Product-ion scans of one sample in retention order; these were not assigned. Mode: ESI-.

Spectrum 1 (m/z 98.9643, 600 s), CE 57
| m/z | Abund |
| :-: | :-: |
| 79.9574 | 44 |
| 81.9531 | 999 |
| 98.9642 | 870 |

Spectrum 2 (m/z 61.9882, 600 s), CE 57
| m/z | Abund |
| :-: | :-: |
| 61.9882 | 999 |

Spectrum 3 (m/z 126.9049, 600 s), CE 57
| m/z | Abund |
| :-: | :-: |
| 52.4141 | 11 |
| 103.6695 | 11 |
| 126.9049 | 999 |

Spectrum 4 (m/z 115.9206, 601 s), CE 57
| m/z | Abund |
| :-: | :-: |
| 52.5255 | 211 |
| 54.0961 | 184 |
| 58.5530 | 155 |
| 99.9257 | 933 |
| 115.9209 | 999 |

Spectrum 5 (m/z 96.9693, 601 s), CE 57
| m/z | Abund |
| :-: | :-: |
| 78.9590 | 691 |
| 79.9573 | 999 |

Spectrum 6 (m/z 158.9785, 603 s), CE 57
| m/z | Abund |
| :-: | :-: |
| 53.9765 | 77 |
| 83.9923 | 95 |
| 102.9887 | 700 |
| 130.9835 | 999 |

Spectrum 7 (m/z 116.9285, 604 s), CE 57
| m/z | Abund |
| :-: | :-: |
| 73.0294 | 53 |
| 99.9258 | 743 |
| 116.9285 | 999 |

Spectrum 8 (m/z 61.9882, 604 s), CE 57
| m/z | Abund |
| :-: | :-: |
| 61.9882 | 999 |

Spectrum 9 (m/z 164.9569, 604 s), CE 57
| m/z | Abund |
| :-: | :-: |
| 78.9589 | 999 |
| 96.9606 | 436 |
| 96.9695 | 975 |
| 114.0218 | 58 |
| 136.9406 | 125 |
| 148.8334 | 56 |

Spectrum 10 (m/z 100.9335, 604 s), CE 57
| m/z | Abund |
| :-: | :-: |
| 56.4504 | 999 |
| 57.3163 | 819 |
| 68.7536 | 928 |
| 91.4298 | 898 |

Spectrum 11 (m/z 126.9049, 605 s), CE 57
| m/z | Abund |
| :-: | :-: |
| 60.0104 | 11 |
| 105.0050 | 11 |
| 126.9049 | 999 |

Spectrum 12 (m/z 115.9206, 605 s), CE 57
| m/z | Abund |
| :-: | :-: |
| 50.4773 | 184 |
| 53.7599 | 169 |
| 58.4554 | 154 |
| 58.5800 | 158 |
| 59.7932 | 184 |
| 62.1391 | 150 |
| 67.2134 | 163 |
| 90.2050 | 147 |
| 99.9260 | 792 |
| 115.9208 | 999 |

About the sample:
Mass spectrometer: Thermo Q Exactive HF hybrid Orbitrap
Run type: blank
Title: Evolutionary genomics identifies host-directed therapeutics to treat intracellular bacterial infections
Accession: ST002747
